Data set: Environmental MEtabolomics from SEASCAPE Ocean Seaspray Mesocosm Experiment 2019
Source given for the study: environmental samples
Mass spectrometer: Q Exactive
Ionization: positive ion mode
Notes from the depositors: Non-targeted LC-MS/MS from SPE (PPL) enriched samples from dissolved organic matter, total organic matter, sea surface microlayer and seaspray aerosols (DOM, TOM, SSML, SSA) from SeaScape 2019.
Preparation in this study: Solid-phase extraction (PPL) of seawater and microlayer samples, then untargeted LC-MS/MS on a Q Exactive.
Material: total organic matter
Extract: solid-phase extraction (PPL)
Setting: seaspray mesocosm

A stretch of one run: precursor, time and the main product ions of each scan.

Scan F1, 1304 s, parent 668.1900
mz,intensity
508.1521,15
522.1475,52
535.1579,27
536.1638,25
548.1666,59
549.1616,26
580.1940,17
607.1957,18
608.0929,15
608.1932,100

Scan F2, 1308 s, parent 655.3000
mz,intensity
236.1487,32
480.2480,36
481.2514,62
509.2818,57
539.2559,37
553.2712,88
563.2559,26
567.2891,68
568.2945,100
595.3026,48

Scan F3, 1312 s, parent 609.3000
mz,intensity
461.2276,7
462.2343,12
463.2400,9
547.2710,6
548.2735,20
549.1708,4
549.2077,8
549.2763,100
577.2727,4
581.3060,4

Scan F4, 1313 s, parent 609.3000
mz,intensity
461.2287,8
462.2347,11
463.2404,9
547.2885,5
548.2744,17
549.1725,5
549.2107,10
549.2938,100
577.2915,4
581.3236,4

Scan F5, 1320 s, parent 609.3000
mz,intensity
461.2268,6
462.2340,10
463.2395,10
547.2719,4
548.2744,14
549.1725,5
549.2065,7
549.2766,100
577.2728,4
581.3036,3

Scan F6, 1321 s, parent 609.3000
mz,intensity
462.2330,8
463.2395,9
494.1586,8
495.1555,48
496.1486,8
522.1417,8
548.2747,15
549.2060,7
549.2761,100
609.2966,44

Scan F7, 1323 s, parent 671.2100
mz,intensity
495.1150,7
496.1534,23
497.1542,78
522.1293,16
523.1486,41
524.0732,10
524.1523,100
525.1664,8
611.1110,7
611.2098,50

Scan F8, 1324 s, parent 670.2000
mz,intensity
494.1114,6
496.0590,6
496.0938,9
496.1662,100
522.1478,14
523.0718,8
523.1516,79
524.1620,8
610.1089,8
610.2096,50

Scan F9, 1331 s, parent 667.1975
mz,intensity
494.1538,42
495.1563,25
496.1518,24
520.1318,34
521.1355,74
522.1316,100
523.1347,30
608.2043,15
609.2069,13
610.2033,12

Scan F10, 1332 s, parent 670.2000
mz,intensity
496.1513,91
497.1678,5
522.1457,19
523.0703,9
523.1335,100
524.1459,7
582.2107,6
595.1775,6
610.1091,5
610.2071,42

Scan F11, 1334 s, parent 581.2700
mz,intensity
463.2396,7
494.2195,6
503.2428,10
504.2475,16
505.1889,5
505.2508,100
509.2812,10
537.2770,55
549.2769,22
553.2878,10

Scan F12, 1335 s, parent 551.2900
mz,intensity
435.2613,11
436.2564,29
437.2606,40
448.2205,13
449.2346,21
463.2402,14
519.2665,13
522.3105,23
523.2352,8
523.3135,100

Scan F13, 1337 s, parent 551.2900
mz,intensity
435.2529,2
436.2565,6
437.2607,9
448.2195,3
449.2220,6
463.2404,3
519.2655,2
522.3126,4
523.2973,25
551.2919,100

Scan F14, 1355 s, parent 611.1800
mz,intensity
91.0572,23
239.0951,14
299.0618,13
467.1288,23
481.1455,12
494.1580,26
495.1579,62
496.1538,100
497.1574,28
582.2094,19

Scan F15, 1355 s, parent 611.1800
mz,intensity
91.0573,15
239.0954,9
467.1288,18
481.1453,9
494.1582,22
495.1578,63
496.1536,100
497.1563,27
582.2098,15
584.2249,8

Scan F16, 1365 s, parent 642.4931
mz,intensity
133.1013,12
494.1873,13
495.1915,18
545.2697,21
546.2575,24
581.2493,100
582.2531,52
583.2475,14
605.2993,9
606.2817,13

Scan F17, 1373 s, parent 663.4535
mz,intensity
327.0786,4
383.1405,27
439.2028,76
495.2654,100
551.3274,6

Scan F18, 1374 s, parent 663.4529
mz,intensity
327.0785,5
383.1405,25
421.2662,2
422.2698,3
439.2029,74
440.2063,2
495.2657,100
496.2646,5
551.3262,6

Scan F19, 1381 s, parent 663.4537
mz,intensity
327.0786,4
383.1409,28
439.1541,6
439.2035,78
495.1754,5
495.2084,9
495.2661,100
551.3470,7

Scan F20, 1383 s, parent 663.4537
mz,intensity
327.0793,3
383.1409,29
439.2033,76
495.2660,100
551.3278,6

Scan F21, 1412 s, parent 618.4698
mz,intensity
362.2664,100
363.2696,16
380.2779,5

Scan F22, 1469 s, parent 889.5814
mz,intensity
477.2280,38
478.2326,41
479.2441,16
537.2661,16
538.2674,14
551.2831,100
581.2591,11
582.2657,14
610.3016,61
611.3087,69

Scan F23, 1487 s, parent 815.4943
mz,intensity
184.0734,22
230.9935,19
249.0043,26
311.2590,27
313.2748,46
325.2390,13
341.0547,16
351.2505,100
353.2657,49
589.5035,65

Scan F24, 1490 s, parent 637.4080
mz,intensity
303.1907,40
304.1941,5
379.1891,100
380.1924,19
397.1990,6
637.4093,16

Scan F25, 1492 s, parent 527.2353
mz,intensity
115.0555,2
124.9371,3
142.9476,2
198.9743,100
216.9851,13
435.1881,40
453.2087,3

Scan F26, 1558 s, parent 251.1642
mz,intensity
149.0237,14
159.0801,12
163.0754,13
191.1071,19
193.0497,14
195.1017,100
205.1224,15
206.1006,13
233.1537,17
251.1626,55
